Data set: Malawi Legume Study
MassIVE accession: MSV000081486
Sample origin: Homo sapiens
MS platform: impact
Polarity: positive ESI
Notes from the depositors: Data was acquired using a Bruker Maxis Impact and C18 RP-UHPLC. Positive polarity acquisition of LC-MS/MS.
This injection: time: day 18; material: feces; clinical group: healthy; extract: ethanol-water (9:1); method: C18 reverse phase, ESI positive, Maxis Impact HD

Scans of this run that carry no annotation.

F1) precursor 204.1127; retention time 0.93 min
189.0779  81
188.0706  999
176.1169  374
170.0586  103
159.0892  115
146.0596  385
144.0803  103
143.0736  127
132.0789  95
118.0644  249

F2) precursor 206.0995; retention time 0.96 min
189.0747  75
188.0700  999
170.0610  46
159.0909  31
147.0656  44
146.0597  318
144.0805  69
143.0725  62
132.0798  36
118.0631  73

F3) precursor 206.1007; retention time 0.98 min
189.0735  112
188.0696  999
170.0598  56
159.0883  95
147.0630  62
146.0591  355
144.0800  120
132.0815  54
118.0646  103
105.0326  51

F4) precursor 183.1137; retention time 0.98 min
183.1135  999
168.0432  99
159.9678  322
156.1352  93
141.9552  169
137.1106  105
131.9718  144
120.0802  105
115.9800  128
84.0808  124

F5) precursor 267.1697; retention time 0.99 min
267.1674  999
251.1495  168
250.1449  250
233.0354  109
215.0243  115
138.0638  183
137.0584  327
128.0730  103
112.0897  112
105.0331  136

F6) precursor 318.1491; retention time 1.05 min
318.1470  238
300.1351  107
273.1187  122
254.1539  453
200.9889  131
150.0623  999
149.0584  677
144.0501  273
125.0695  189
106.0365  139

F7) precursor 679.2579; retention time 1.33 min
451.9586  82
450.0490  88
449.0877  131
394.9415  102
366.1582  85
365.1389  999
338.1089  128
337.1085  521
336.2708  92
273.9295  124

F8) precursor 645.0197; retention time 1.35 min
645.0166  509
641.4462  370
512.9861  270
437.4785  300
432.8125  300
315.1357  529
304.8918  280
185.0419  280
149.0655  999
105.0357  310

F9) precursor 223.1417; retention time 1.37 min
223.1408  999
216.9835  53
211.0612  45
207.1405  74
188.1321  62
177.9858  42
142.0327  44
140.9801  47
126.0307  44
97.9901  49

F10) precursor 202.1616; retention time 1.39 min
202.1597  392
187.1123  95
183.1494  92
159.1507  480
146.1377  242
145.1323  999
142.1274  160
129.1104  181
128.1075  859
86.0957  764

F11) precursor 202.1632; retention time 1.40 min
199.0785  78
183.1483  128
183.0017  70
159.1490  271
145.1332  999
142.1257  264
130.0626  60
128.1094  351
97.0895  73
86.0968  559

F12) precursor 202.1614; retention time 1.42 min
202.1589  236
179.0219  122
159.1493  500
145.1334  999
142.1218  690
129.1083  130
128.1061  553
114.0920  149
108.0441  114
86.0962  293

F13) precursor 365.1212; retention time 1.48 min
363.3246  692
363.2049  819
344.1852  717
341.2264  819
320.1956  692
319.2076  769
312.8705  999
293.1656  717
215.9971  819
152.8106  871

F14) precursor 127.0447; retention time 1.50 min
117.0503  329
110.0591  394
109.0311  329
108.0500  276
102.9691  381
85.9632  526
85.0190  316
84.9596  999
81.0343  381

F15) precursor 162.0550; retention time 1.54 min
162.0532  999
142.0211  87
139.0326  87
134.9381  90
131.0210  96
130.0252  90
129.0148  102
120.0456  93
105.0320  126
84.0414  81

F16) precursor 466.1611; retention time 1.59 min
466.1587  999
433.1206  147
406.1325  110
365.1362  134
350.9589  107
339.2203  131
246.0084  156
198.1293  104
181.9731  104
126.0536  116

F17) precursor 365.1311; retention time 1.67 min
365.1324  999
276.1343  59
224.9670  59
198.0747  70
193.0811  65
191.0227  80
154.9371  53
144.9821  61
109.0632  59
104.1205  55

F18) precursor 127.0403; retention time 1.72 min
127.0381  999
109.0291  64
104.9702  61
86.9637  70
86.0369  92
84.9610  106
82.0650  56
81.0298  64

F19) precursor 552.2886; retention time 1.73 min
552.2904  999
549.2324  69
444.9902  62
407.0485  112
376.0433  62
337.0998  62
265.1634  58
214.9506  78
169.0986  265
127.0858  87

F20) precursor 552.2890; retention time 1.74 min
552.2865  999
496.5930  47
365.1350  42
359.2116  41
330.1953  39
261.1266  75
169.0944  54
169.0716  37
148.0784  42
127.0861  133

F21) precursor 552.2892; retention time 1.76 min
552.2868  999
544.1340  37
511.2813  31
490.5907  34
350.2386  33
349.2229  91
332.1965  46
169.0990  230
127.0887  86
117.0344  41

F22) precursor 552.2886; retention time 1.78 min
552.2885  999
455.1123  59
451.9950  61
349.2267  160
332.2003  65
326.8116  61
279.0562  57
192.8872  57
169.0944  153
127.0857  88

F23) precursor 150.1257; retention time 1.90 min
150.1271  931
140.0442  233
139.9525  198
128.0290  164
126.9729  130
120.0936  185
117.0115  137
105.0337  999
99.0232  253
99.0023  274

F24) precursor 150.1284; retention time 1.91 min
150.1272  999
147.1196  118
137.0272  188
131.9248  108
126.0180  127
105.0342  683
105.0029  151
99.0045  226
97.0034  174
81.0692  80

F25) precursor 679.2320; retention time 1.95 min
481.9740  96
456.9429  101
455.9956  75
446.0347  88
419.4461  103
366.1394  383
365.1355  999
365.0845  75
338.1038  105
337.1066  729

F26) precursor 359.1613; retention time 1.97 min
359.1611  999
357.2220  58
349.7025  55
346.0385  78
336.9202  72
250.8664  72
244.1689  55
189.1079  74
163.0728  461
140.0682  58

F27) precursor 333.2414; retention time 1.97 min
279.2072  102
272.0804  35
235.0551  26
203.1410  28
192.9849  31
150.0611  112
149.0597  999
131.9722  26
105.0336  140
75.9743  40

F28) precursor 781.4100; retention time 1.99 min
781.4138  999
675.1028  113
554.2985  173
553.3051  185
546.0700  104
336.0303  116
188.1110  173
187.1044  220
157.0440  113
141.1025  104

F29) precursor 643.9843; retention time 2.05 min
549.7853  587
486.1697  738
418.9463  565
337.1034  999
322.9680  543
311.1819  543
308.0672  543
288.1400  608
192.0628  587
168.0395  565

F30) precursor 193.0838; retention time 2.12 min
174.0549  153
171.0498  73
170.0229  75
161.0041  67
146.0598  999
137.0753  67
135.0449  84
132.0428  202
131.0873  67
128.0469  87

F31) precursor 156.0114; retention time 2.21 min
156.0096  612
136.9344  71
131.9728  43
125.0010  43
116.9775  47
110.0593  120
109.0506  45
108.0439  999
93.0538  49
92.0480  436

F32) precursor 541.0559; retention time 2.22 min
273.0291  87
272.0325  139
271.9927  12
271.0318  999
177.9741  11
158.0083  21
157.0157  37
156.0115  377
116.0281  27
92.0519  21

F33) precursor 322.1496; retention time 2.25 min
304.1492  57
303.1350  284
276.0870  56
192.0864  122
191.0850  999
159.0602  91
131.0674  69
120.0467  92
114.0550  135
88.0248  68

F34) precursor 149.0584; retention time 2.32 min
149.0596  999
144.0307  30
130.0090  16
123.0158  25
115.0042  25
106.0363  33
105.0339  179

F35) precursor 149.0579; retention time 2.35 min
149.0580  999
144.9743  25
122.0174  32
118.0267  36
110.9742  20
105.0340  283
85.0626  33

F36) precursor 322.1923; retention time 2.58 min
322.1900  501
209.1140  194
182.0804  876
165.0744  130
164.0709  999
136.0745  180
124.0745  364
114.0896  140
107.0653  130
76.0575  107

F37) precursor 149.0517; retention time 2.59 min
136.0080  297
109.0433  225
106.0365  207
105.0321  999
98.0159  288
95.0480  207
81.0331  225
77.0379  180

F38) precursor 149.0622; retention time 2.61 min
149.0594  999
132.0042  24
105.0337  154
105.0191  37
97.9867  37
80.9913  24

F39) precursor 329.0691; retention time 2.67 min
329.0655  492
315.0519  91
307.0063  102
254.9296  105
231.0505  88
229.0414  174
211.0341  108
197.0750  174
159.0966  88
149.0596  999

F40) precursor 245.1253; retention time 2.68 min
245.1230  999
222.1156  61
215.0253  130
196.0634  71
182.1470  87
159.0929  59
159.0113  59
151.1602  59
126.0857  77
91.0573  138

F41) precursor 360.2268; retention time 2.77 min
360.2296  999
358.1742  119
231.0677  103
188.0650  161
185.0733  103
164.0830  132
163.0763  409
159.0904  235
132.0771  103
81.0671  113

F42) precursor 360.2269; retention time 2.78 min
360.2281  999
337.2182  121
289.1461  152
273.1599  121
267.1895  106
235.1179  128
234.1222  118
233.9312  106
163.0760  349
105.0323  125

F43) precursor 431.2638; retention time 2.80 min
431.2644  999
383.2212  60
308.1902  61
307.1883  226
306.1843  95
262.1978  86
253.1512  60
236.1292  77
207.1120  81
122.1000  95

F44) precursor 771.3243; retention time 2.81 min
717.8030  174
717.2942  274
612.2898  140
611.8020  166
611.3011  188
486.7449  137
457.2458  163
456.7297  137
164.0556  999
136.0594  371

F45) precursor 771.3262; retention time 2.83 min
611.7923  106
611.2861  161
486.7440  168
486.2444  135
457.7262  94
456.7189  126
251.1035  94
165.0567  197
164.0573  999
136.0592  105

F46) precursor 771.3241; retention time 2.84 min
771.3300  117
717.7960  197
611.7933  219
611.2903  244
495.2454  93
486.2491  330
456.7272  180
251.1006  117
164.0564  999
136.0612  336

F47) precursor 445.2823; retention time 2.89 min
443.3331  365
321.2046  999
303.1642  529
276.2073  365
223.1061  306
220.1216  291
180.0989  328
148.1037  321
126.0930  335
124.0757  373

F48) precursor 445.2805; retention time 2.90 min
445.2814  999
443.3259  104
424.9537  78
321.2031  178
229.9471  74
221.1371  124
195.1088  133
180.0876  81
163.1224  85
155.0187  78

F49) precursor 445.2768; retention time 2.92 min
445.2803  999
443.2234  85
396.9652  91
322.2116  114
321.2024  238
312.0667  108
221.1272  99
182.0794  77
180.1021  151
166.0826  122

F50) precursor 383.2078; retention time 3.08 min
383.2065  424
355.2118  175
337.0054  151
321.6525  145
303.1663  131
279.1497  131
260.1293  343
259.1301  999
201.1164  135
161.1037  131

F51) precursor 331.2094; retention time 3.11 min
331.2077  520
329.1855  125
230.0786  21
223.0598  24
164.0736  24
150.0631  74
149.0598  999
128.9827  20
105.0343  86
99.0373  22

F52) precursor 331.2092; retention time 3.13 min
331.2081  932
329.1938  58
296.1937  24
296.1507  23
183.0955  24
154.0497  24
150.0584  31
149.0593  999
120.0773  22
105.0263  22

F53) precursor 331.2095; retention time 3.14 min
331.2086  999
329.1963  87
325.1932  15
315.1214  16
237.9310  18
150.0629  95
149.0590  617
131.1138  18
105.0340  40
104.0442  16

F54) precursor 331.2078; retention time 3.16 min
331.2084  999
329.1900  53
321.6859  25
315.1248  29
247.0874  23
235.1719  24
204.0981  26
150.0611  46
149.0600  736
105.0347  126

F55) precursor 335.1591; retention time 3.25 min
319.0211  110
304.1387  194
303.1352  999
301.1196  68
283.1062  79
258.1276  60
257.1311  436
228.0902  57
150.0594  102
149.0593  175

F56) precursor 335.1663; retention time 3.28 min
304.1368  241
303.1344  999
285.1222  761
257.1279  623
243.1094  216
230.1383  94
229.1344  257
228.0909  106
150.0623  86
149.0622  280

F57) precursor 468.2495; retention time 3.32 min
468.2481  999
365.2565  71
345.1753  251
344.1712  619
343.1653  223
285.1541  97
249.2175  69
195.1121  80
180.1001  84
121.0879  69

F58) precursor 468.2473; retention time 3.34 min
468.2536  999
345.1790  185
344.1731  622
343.1708  118
285.1651  183
226.1418  157
225.1363  125
214.1474  146
212.1356  113
211.1235  197

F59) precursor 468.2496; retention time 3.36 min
468.2485  672
433.1889  81
348.1516  88
344.1743  999
343.1656  148
285.1595  273
271.1538  75
211.1002  75
164.0671  83
134.0885  121

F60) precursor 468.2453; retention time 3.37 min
468.2459  739
345.1768  300
344.1718  999
343.1823  288
285.1567  272
284.1520  127
273.1651  124
271.1398  182
225.1380  170
211.1231  127
